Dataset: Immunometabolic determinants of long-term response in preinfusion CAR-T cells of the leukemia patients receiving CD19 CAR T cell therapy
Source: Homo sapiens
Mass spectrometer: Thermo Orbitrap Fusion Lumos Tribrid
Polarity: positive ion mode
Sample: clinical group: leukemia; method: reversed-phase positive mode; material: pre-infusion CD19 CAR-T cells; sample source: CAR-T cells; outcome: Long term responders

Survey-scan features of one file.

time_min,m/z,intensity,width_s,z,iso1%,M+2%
2.70,167.0228,7.6e5,8,-,-,-
2.70,381.0345,3.5e5,10,-,-,-
2.70,211.0330,2.9e5,10,-,-,-
2.70,274.9552,2.1e5,12,-,-,-
2.70,121.0648,1.9e5,165,-,-,-
2.70,218.0048,1.9e5,10,-,-,-
2.70,308.0910,1.7e5,11,-,-,-
2.71,222.9839,1.1e6,10,-,-,-
2.71,179.0166,7.7e5,11,-,-,-
2.71,124.0393,6.9e5,21,-,-,-
2.71,239.9867,3.7e5,10,-,-,-
2.71,191.0340,3.4e5,10,-,-,-
2.71,367.0458,1.6e5,10,-,-,-
2.72,299.0302,1.3e6,9,1,13,-
2.72,202.9967,6.4e5,9,-,-,-
2.72,289.0750,6.3e5,9,1,11,-
2.72,405.1094,6.3e5,8,1,17,-
2.72,267.0801,6.1e5,9,1,20,20
2.72,201.9905,5.8e5,9,-,-,-
2.72,287.0793,3.2e5,9,-,-,-
2.72,183.0383,3.0e5,9,-,-,-
2.72,202.0325,2.9e5,8,-,-,-
2.73,145.0410,8.1e5,8,-,-,-
2.73,207.0114,3.4e5,11,-,-,-
2.73,305.0902,2.3e5,8,-,-,-
2.73,235.9922,2.0e5,9,-,-,-
2.73,344.0275,1.7e5,9,-,-,-
2.73,161.0058,1.7e5,10,-,-,-
2.74,307.0381,7.5e5,9,-,-,-
2.74,123.0441,3.7e5,19,-,-,-
2.74,395.9989,2.6e5,10,-,-,-
2.75,136.0756,6.4e5,14,-,-,-
2.75,202.0006,3.5e5,9,-,-,-
2.75,154.1308,1.8e5,34,-,-,-
2.75,184.0277,1.7e5,9,-,-,-
2.76,165.0546,6.9e5,15,-,-,-
2.76,282.0511,6.4e5,100,-,-,-
2.77,135.9453,8.7e5,7,-,-,-
2.79,137.1324,1.1e6,4,-,-,-
2.80,371.1236,4.6e5,120,-,-,-
2.80,322.0769,2.1e5,6,-,-,-
2.81,145.0972,3.0e5,205,-,-,-
2.81,137.0709,1.8e5,84,-,-,-
2.82,113.1072,6.3e5,11,-,-,-
2.82,447.1180,5.7e5,177,-,-,-
2.83,118.9426,9.7e5,16,-,-,-
2.85,137.1324,1.2e6,4,-,-,-
2.85,113.9636,6.2e5,52,-,-,-
2.85,267.0588,2.7e5,14,-,-,-
2.86,113.0345,1.2e6,13,-,-,-
2.86,135.9453,1.1e6,11,-,-,-
2.86,118.9426,1.0e6,2,-,-,-
2.87,106.9919,1.9e5,74,-,-,-
2.88,102.9702,4.1e5,124,-,-,-
2.88,131.0522,4.1e5,9,-,-,-
2.88,116.1069,2.3e5,177,-,-,-
2.89,299.0795,1.0e6,135,-,-,-
2.89,178.2856,3.2e5,2,-,-,-
2.94,300.0620,1.1e6,138,-,-,-
2.94,137.1324,1.1e6,2,-,-,-
2.95,124.0393,6.8e5,13,-,-,-
2.95,127.0389,6.6e5,53,-,-,-
2.95,148.0394,1.8e5,176,-,-,-
2.96,131.0522,4.3e5,5,-,-,-
2.96,503.1076,4.2e5,184,-,-,-
2.96,145.1336,2.6e5,186,-,-,-
2.97,301.0588,7.2e5,133,-,-,-
2.97,473.4410,3.0e5,29,-,-,-
2.98,225.0606,1.7e6,132,-,-,-
2.98,227.0399,2.8e5,92,-,-,-
3.00,113.0345,7.7e5,4,-,-,-
3.00,131.0522,3.9e5,5,-,-,-
3.00,144.9611,2.2e5,30,-,-,-
3.01,118.9426,1.0e6,8,-,-,-
3.01,135.9453,1.1e6,4,-,-,-
3.03,118.9426,9.5e5,2,-,-,-
3.03,322.0769,2.9e5,7,-,-,-
3.05,132.1018,1.6e6,3,-,-,-
3.05,308.0819,3.9e5,8,2,39,-
3.05,484.1168,1.6e5,5,-,-,-
3.06,140.0706,1.7e5,32,-,-,-
3.06,522.1373,1.7e5,4,-,-,-
3.07,178.2824,2.4e5,4,-,-,-
3.08,135.9453,1.2e6,7,-,-,-
3.08,118.9426,9.3e5,2,-,-,-
3.08,613.1589,6.3e5,8,1,26,-
3.08,114.0549,5.5e5,10,-,-,-
3.08,125.0363,5.1e5,5,-,-,-
3.08,182.9619,2.0e5,42,-,-,-
3.09,115.0865,4.6e5,17,-,-,-
3.10,473.4409,3.0e5,17,-,-,-
3.12,125.0363,5.1e5,4,-,-,-
3.12,207.0316,2.4e5,109,-,-,-
3.13,373.0807,1.6e6,178,-,-,-
3.13,130.0498,7.1e5,17,-,-,-
3.13,178.2840,3.6e5,5,-,-,-
3.14,146.9376,1.7e5,69,-,-,-
3.15,131.0522,4.1e5,9,-,-,-
3.16,375.0955,9.4e5,178,-,-,-
3.16,113.1072,6.9e5,11,-,-,-
3.16,120.0556,1.7e5,176,-,-,-
3.18,113.0345,8.1e5,5,-,-,-
3.20,109.1011,4.8e5,57,-,-,-
3.20,224.0682,3.1e5,9,-,-,-
3.20,269.9779,2.2e5,19,-,-,-
3.21,110.0599,4.4e5,5,-,-,-
3.21,244.0493,2.0e5,9,-,-,-
3.22,137.1324,1.2e6,5,-,-,-
3.23,600.2073,2.2e5,5,-,-,-
3.23,232.0560,1.7e5,8,-,-,-
3.23,278.0139,1.7e5,7,-,-,-
3.23,189.0895,1.7e5,6,-,-,-
3.24,124.0757,8.4e5,8,-,-,-
3.24,287.0083,3.8e5,9,-,-,-
3.24,128.0706,3.7e5,23,-,-,-
3.24,142.0863,3.0e5,8,-,-,-
3.24,419.1404,2.6e5,6,-,-,-
3.24,411.0849,2.3e5,5,-,-,-
3.24,242.0111,1.8e5,8,-,-,-
3.25,413.1234,2.9e5,7,-,-,-
3.25,258.0553,2.0e5,8,-,-,-
3.25,419.0934,1.9e5,7,-,-,-
3.25,192.0631,1.8e5,7,-,-,-
3.26,126.0549,6.0e5,59,-,-,-
3.26,226.0475,2.1e5,8,-,-,-
3.26,268.0296,1.9e5,7,-,-,-
3.27,137.1324,1.1e6,3,-,-,-
3.27,118.9426,1.0e6,12,-,-,-
3.27,131.0522,4.0e5,5,-,-,-
3.27,153.0547,2.8e5,20,-,-,-
3.27,188.1048,2.1e5,7,-,-,-
3.27,197.1172,1.7e5,113,-,-,-
3.29,178.2860,3.3e5,5,-,-,-
3.31,359.0642,3.7e5,102,-,-,-
3.31,375.0776,3.6e5,143,-,-,-
3.31,355.0959,1.7e5,37,-,-,-
3.32,113.0345,7.9e5,10,-,-,-
3.32,139.0501,4.1e5,23,-,-,-
3.32,228.0218,2.0e5,32,-,-,-
3.32,355.0439,1.7e5,6,-,-,-
3.33,132.1018,1.1e6,2,-,-,-
3.33,114.0549,5.5e5,13,-,-,-
3.33,284.0305,2.2e5,18,-,-,-
3.36,127.0753,3.2e5,22,-,-,-
3.38,137.1324,1.2e6,9,-,-,-
3.38,144.0656,4.3e5,121,-,-,-
3.40,113.1072,7.0e5,10,-,-,-
3.40,113.9636,6.3e5,18,-,-,-
3.40,131.0522,4.2e5,8,-,-,-
3.40,390.1117,2.3e5,5,-,-,-
3.40,391.1095,1.7e5,8,-,-,-
3.41,124.0393,7.0e5,36,-,-,-
3.42,519.1388,1.0e6,179,-,-,-
3.42,521.1370,3.7e5,137,-,-,-
3.42,593.1577,2.7e5,41,-,-,-
3.42,277.1798,1.7e5,31,-,-,-
3.43,334.1025,5.4e5,11,-,-,-
3.43,133.1052,3.1e5,7,-,-,-
3.43,283.0305,1.1e6,137,-,-,-
3.43,130.0498,7.3e5,9,-,-,-
3.43,178.2831,3.0e5,4,-,-,-
3.44,135.9453,1.2e6,20,-,-,-
3.44,116.9661,8.5e5,54,-,-,-
3.44,283.0480,4.2e5,127,-,-,-
3.45,667.1976,2.7e5,9,-,-,-
3.45,138.0661,1.7e5,27,-,-,-
3.46,118.9426,9.6e5,5,-,-,-
3.46,139.0501,3.6e5,8,-,-,-
3.46,184.9695,2.1e5,38,-,-,-
3.47,176.0918,8.3e5,8,-,-,-
3.47,266.9983,1.9e5,122,-,-,-
3.48,130.0498,7.4e5,5,-,-,-
3.48,122.0964,5.9e5,68,-,-,-
3.49,135.9453,1.2e6,4,-,-,-
3.52,125.0363,6.3e5,20,-,-,-
3.52,134.9868,2.6e5,69,-,-,-
3.55,137.1324,1.2e6,9,-,-,-
3.55,113.0345,8.3e5,7,-,-,-
3.55,246.2329,5.7e5,129,-,-,-
3.55,359.0286,4.2e5,178,-,-,-
3.55,135.1168,3.5e5,61,-,-,-
3.56,130.0498,6.6e5,3,-,-,-
3.56,429.0888,6.3e5,181,-,-,-
3.56,374.0809,4.9e5,148,-,-,-
3.56,123.1168,3.0e5,6,-,-,-
3.57,135.9453,1.2e6,8,-,-,-
3.58,229.0016,7.1e5,130,-,-,-
3.59,125.0363,5.5e5,6,-,-,-
3.59,200.9724,3.9e5,169,-,-,-
3.60,136.9531,4.4e5,126,-,-,-
3.60,308.0819,3.4e5,7,2,36,-
3.60,129.1273,2.9e5,178,-,-,-
3.61,137.1324,1.4e6,4,-,-,-
3.61,118.9426,9.2e5,6,-,-,-
3.61,113.0344,8.3e5,2,-,-,-
3.61,341.0522,1.8e5,52,-,-,-
3.62,613.1589,5.7e5,7,1,28,-
3.62,131.0523,4.0e5,13,-,-,-
3.62,164.9480,2.3e5,72,-,-,-
3.63,358.0676,9.5e5,178,-,-,-
